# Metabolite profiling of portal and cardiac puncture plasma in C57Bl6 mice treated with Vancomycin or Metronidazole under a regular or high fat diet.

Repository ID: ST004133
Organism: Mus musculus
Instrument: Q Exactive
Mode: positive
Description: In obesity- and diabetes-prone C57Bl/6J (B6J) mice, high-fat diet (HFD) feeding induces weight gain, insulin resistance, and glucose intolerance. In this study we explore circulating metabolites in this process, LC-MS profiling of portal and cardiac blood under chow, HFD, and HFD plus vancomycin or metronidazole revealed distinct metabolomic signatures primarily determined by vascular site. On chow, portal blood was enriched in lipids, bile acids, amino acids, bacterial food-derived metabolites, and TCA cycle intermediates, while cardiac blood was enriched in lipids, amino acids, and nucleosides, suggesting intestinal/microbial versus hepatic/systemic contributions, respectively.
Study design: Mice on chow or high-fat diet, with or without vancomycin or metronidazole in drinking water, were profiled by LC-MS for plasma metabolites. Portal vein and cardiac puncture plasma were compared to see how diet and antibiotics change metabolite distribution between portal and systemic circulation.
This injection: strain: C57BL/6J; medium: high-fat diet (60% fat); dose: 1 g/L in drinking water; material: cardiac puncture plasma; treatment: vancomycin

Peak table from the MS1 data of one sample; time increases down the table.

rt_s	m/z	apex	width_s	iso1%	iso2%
403	754.531	4.3e5	5	44	-
403	771.598	2.2e5	3	-	-
403	117.065	2.8e5	3	-	-
403	84.507	1.7e6	2	-	-
404	84.059	2.1e5	5	-	-
404	773.616	2.0e5	6	-	-
404	184.072	1.4e6	13	-	-
404	424.339	4.4e5	3	-	-
404	84.730	2.0e5	3	-	-
405	379.129	1.9e5	2	-	-
405	270.216	2.0e5	3	-	-
405	160.094	1.8e5	3	-	-
405	84.507	2.4e6	2	-	-
405	84.505	1.0e6	2	-	-
405	189.639	8.6e5	5	12	-
405	84.617	5.9e5	3	-	-
406	772.613	4.3e5	5	-	-
406	84.507	2.5e6	3	-	-
406	84.619	1.2e6	3	-	-
406	189.889	3.4e5	5	-	-
406	640.385	1.9e5	3	-	-
406	746.562	1.6e6	3	42	-
406	744.547	1.9e6	3	45	-
406	744.584	1.7e6	3	44	-
406	774.629	2.9e5	4	70	-
407	400.339	1.9e6	3	34	-
407	730.532	2.2e6	3	48	-
407	398.323	4.8e5	3	36	-
407	81.615	4.8e5	1	-	-
407	84.731	2.0e5	2	-	-
407	81.616	8.5e5	3	-	-
407	718.568	6.2e5	4	53	-
407	81.393	2.4e5	3	-	-
408	206.091	9.8e5	3	14	-
408	748.576	6.5e5	4	51	-
408	564.355	4.9e5	3	33	-
408	781.046	3.1e5	3	-	-
408	158.091	2.1e6	4	6	-
408	81.617	1.1e6	2	-	-
408	720.548	5.5e5	3	67	12
408	774.556	4.9e5	4	42	-
408	81.728	4.2e5	3	-	-
408	755.532	2.0e5	2	-	-
408	234.097	6.9e5	3	-	-
408	254.063	2.8e5	2	-	-
408	769.552	2.6e5	3	93	-
408	81.727	2.3e5	3	-	-
409	102.127	1.5e6	2	-	-
409	648.375	1.3e6	4	28	9
409	232.081	6.2e5	3	-	-
409	228.073	4.4e5	3	-	-
409	309.178	3.7e5	6	-	-
409	768.543	1.9e5	3	-	-
409	772.541	1.8e5	3	73	-
409	704.516	1.8e5	3	55	-
409	371.324	5.4e5	3	24	-
409	88.075	3.9e5	2	-	-
409	427.300	2.3e5	9	-	-
409	706.532	2.0e6	3	42	10
409	720.583	1.9e6	4	44	13
409	128.130	1.2e6	1	-	-
409	301.283	9.5e5	3	23	-
409	176.070	2.2e5	4	-	-
409	130.049	2.1e5	5	-	-
410	193.096	6.7e5	4	-	-
410	393.306	2.9e5	3	25	-
410	250.178	2.2e5	4	-	-
410	396.308	2.1e5	2	-	-
410	794.559	1.8e5	5	69	-
410	191.080	8.1e5	4	13	-
410	347.140	5.9e5	3	20	-
410	146.979	4.8e5	4	-	-
410	213.062	4.6e5	6	-	-
410	114.066	2.5e5	10	-	-
410	129.133	2.5e5	1	-	-
410	144.981	9.6e5	3	-	-
410	272.206	3.4e5	3	-	-
410	168.092	2.7e5	4	-	-
410	653.330	2.2e5	4	-	-
410	369.122	2.0e5	3	-	-
410	118.064	2.9e5	7	-	-
410	103.054	1.9e5	3	-	-
411	221.091	6.4e5	4	-	-
411	190.085	3.1e5	3	-	-
411	243.072	1.8e5	2	-	-
411	397.108	1.8e5	3	-	-
411	210.049	2.0e6	4	10	-
411	149.059	7.1e5	4	12	-
411	131.048	5.2e5	3	-	-
411	352.068	2.8e5	4	-	-
411	167.083	3.4e5	4	-	-
411	188.067	2.3e5	2	-	-
411	239.147	2.1e5	10	-	-
411	157.109	2.0e5	3	-	-
412	127.124	1.1e6	2	-	-
412	776.572	4.7e5	2	43	21
412	384.094	2.1e5	3	-	-
412	102.127	2.2e6	2	-	-
412	218.099	9.9e5	3	11	-
412	175.133	2.0e5	3	-	-
